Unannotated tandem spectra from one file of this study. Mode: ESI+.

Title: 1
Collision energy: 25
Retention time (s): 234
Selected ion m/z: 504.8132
│ Mass │ Relative intensity │
│ 114.0665 │ 3 │
│ 154.0862 │ 7 │
│ 172.0969 │ 100 │
│ 173.1004 │ 7 │
│ 197.1284 │ 5 │
│ 215.1391 │ 3 │
│ 263.1601 │ 93 │
│ 264.1637 │ 9 │
│ 288.1919 │ 10 │
│ 373.7364 │ 34 │
│ 374.2379 │ 12 │
│ 379.2550 │ 3 │
│ 419.2679 │ 36 │
│ 419.7695 │ 14 │
│ 420.2710 │ 3 │
│ 459.2811 │ 10 │
│ 484.3134 │ 3 │
│ 504.8128 │ 94 │

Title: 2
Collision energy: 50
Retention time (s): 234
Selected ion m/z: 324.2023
│ Mass │ Relative intensity │
│ 55.0543 │ 3 │
│ 82.0652 │ 11 │
│ 83.0493 │ 3 │
│ 100.0757 │ 3 │
│ 110.0601 │ 10 │
│ 110.0965 │ 7 │
│ 111.0441 │ 2 │
│ 118.0863 │ 5 │
│ 126.0914 │ 9 │
│ 136.0756 │ 3 │
│ 153.1023 │ 7 │
│ 154.0863 │ 100 │
│ 155.0895 │ 7 │
│ 171.1128 │ 3 │
│ 172.0968 │ 21 │
│ 196.1445 │ 9 │
│ 197.1285 │ 15 │
│ 270.1813 │ 3 │

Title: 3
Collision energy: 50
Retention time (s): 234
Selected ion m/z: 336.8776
│ Mass │ Relative intensity │
│ 55.0544 │ 3 │
│ 82.0653 │ 10 │
│ 83.0492 │ 2 │
│ 99.0680 │ 3 │
│ 110.0601 │ 8 │
│ 110.0965 │ 13 │
│ 118.0863 │ 12 │
│ 126.0914 │ 9 │
│ 135.1128 │ 3 │
│ 136.0758 │ 3 │
│ 143.0815 │ 3 │
│ 153.1023 │ 2 │
│ 154.0863 │ 100 │
│ 155.0895 │ 8 │
│ 172.0968 │ 20 │
│ 197.1285 │ 33 │
│ 198.1320 │ 3 │
│ 270.1812 │ 6 │

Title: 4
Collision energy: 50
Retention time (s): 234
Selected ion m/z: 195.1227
│ Mass │ Relative intensity │
│ 51.9398 │ 28 │
│ 55.0541 │ 10 │
│ 55.9343 │ 60 │
│ 56.0493 │ 8 │
│ 56.9647 │ 100 │
│ 67.9348 │ 22 │
│ 69.0446 │ 12 │
│ 70.0651 │ 19 │
│ 72.9370 │ 92 │
│ 83.0602 │ 11 │
│ 85.9452 │ 9 │
│ 89.0596 │ 20 │
│ 90.9476 │ 44 │
│ 103.9558 │ 7 │
│ 108.9582 │ 8 │
│ 110.0712 │ 15 │
│ 131.9741 │ 10 │
│ 138.0661 │ 24 │

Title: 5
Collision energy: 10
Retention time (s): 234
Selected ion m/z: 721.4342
│ Mass │ Relative intensity │
│ 721.4336 │ 100 │

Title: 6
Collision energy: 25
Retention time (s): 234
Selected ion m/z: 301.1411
│ Mass │ Relative intensity │
│ 70.0651 │ 10 │
│ 72.0808 │ 50 │
│ 84.0807 │ 8 │
│ 85.0284 │ 9 │
│ 86.0965 │ 20 │
│ 89.0598 │ 37 │
│ 95.0855 │ 8 │
│ 117.1023 │ 15 │
│ 133.0860 │ 22 │
│ 157.1335 │ 32 │
│ 164.9204 │ 10 │
│ 171.0052 │ 24 │
│ 185.1283 │ 26 │
│ 189.0157 │ 62 │
│ 201.0070 │ 8 │
│ 246.8887 │ 11 │
│ 254.8881 │ 10 │
│ 301.1414 │ 100 │

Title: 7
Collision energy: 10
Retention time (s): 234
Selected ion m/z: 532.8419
│ Mass │ Relative intensity │
│ 245.0756 │ 1 │
│ 526.8384 │ 3 │
│ 527.1732 │ 2 │
│ 532.8421 │ 100 │

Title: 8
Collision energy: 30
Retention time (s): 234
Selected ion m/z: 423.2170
│ Mass │ Relative intensity │
│ 60.0447 │ 19 │
│ 72.0810 │ 56 │
│ 102.0551 │ 7 │
│ 110.0714 │ 9 │
│ 126.0551 │ 16 │
│ 143.1180 │ 6 │
│ 144.0655 │ 6 │
│ 149.0234 │ 15 │
│ 154.0499 │ 25 │
│ 171.0765 │ 21 │
│ 189.0870 │ 97 │
│ 201.1236 │ 6 │
│ 209.1034 │ 8 │
│ 217.0819 │ 100 │
│ 218.0855 │ 8 │
│ 316.1503 │ 8 │
│ 322.1874 │ 13 │
│ 383.2148 │ 11 │

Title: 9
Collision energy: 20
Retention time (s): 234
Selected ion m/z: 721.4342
│ Mass │ Relative intensity │
│ 197.1285 │ 1 │
│ 263.1603 │ 2 │
│ 288.1925 │ 1 │
│ 306.0021 │ 1 │
│ 459.2812 │ 19 │
│ 460.2835 │ 2 │
│ 550.3445 │ 13 │
│ 551.3473 │ 2 │
│ 721.4334 │ 100 │

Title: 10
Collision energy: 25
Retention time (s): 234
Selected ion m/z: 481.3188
│ Mass │ Relative intensity │
│ 102.0914 │ 32 │
│ 154.0862 │ 25 │
│ 172.0968 │ 7 │
│ 197.1284 │ 12 │
│ 215.1390 │ 72 │
│ 216.1427 │ 6 │
│ 306.2022 │ 19 │
│ 315.2389 │ 4 │
│ 323.7287 │ 4 │
│ 333.2493 │ 6 │
│ 342.2022 │ 46 │
│ 343.2055 │ 7 │
│ 374.2520 │ 3 │
│ 387.2596 │ 4 │
│ 406.3021 │ 4 │
│ 433.2657 │ 11 │
│ 460.3121 │ 3 │
│ 481.3182 │ 100 │

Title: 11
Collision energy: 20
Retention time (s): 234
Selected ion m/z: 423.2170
│ Mass │ Relative intensity │
│ 60.0446 │ 4 │
│ 71.0856 │ 4 │
│ 72.0810 │ 17 │
│ 149.0233 │ 9 │
│ 154.0499 │ 5 │
│ 167.0339 │ 4 │
│ 171.0765 │ 6 │
│ 189.0870 │ 46 │
│ 217.0819 │ 100 │
│ 218.0860 │ 7 │
│ 315.1792 │ 19 │
│ 315.6804 │ 6 │
│ 316.1502 │ 23 │
│ 322.1870 │ 8 │
│ 340.6767 │ 3 │
│ 349.6822 │ 5 │
│ 387.1873 │ 4 │
│ 423.2149 │ 70 │

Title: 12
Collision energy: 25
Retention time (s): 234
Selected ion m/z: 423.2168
│ Mass │ Relative intensity │
│ 60.0447 │ 9 │
│ 72.0811 │ 28 │
│ 110.0714 │ 4 │
│ 126.0551 │ 5 │
│ 143.1180 │ 4 │
│ 149.0234 │ 11 │
│ 154.0499 │ 11 │
│ 167.0341 │ 4 │
│ 171.0765 │ 13 │
│ 171.1127 │ 3 │
│ 189.0870 │ 67 │
│ 190.0904 │ 4 │
│ 217.0819 │ 100 │
│ 218.0857 │ 7 │
│ 315.1796 │ 8 │
│ 316.1502 │ 13 │
│ 322.1876 │ 8 │
│ 383.2148 │ 4 │

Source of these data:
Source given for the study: Homo sapiens
Study: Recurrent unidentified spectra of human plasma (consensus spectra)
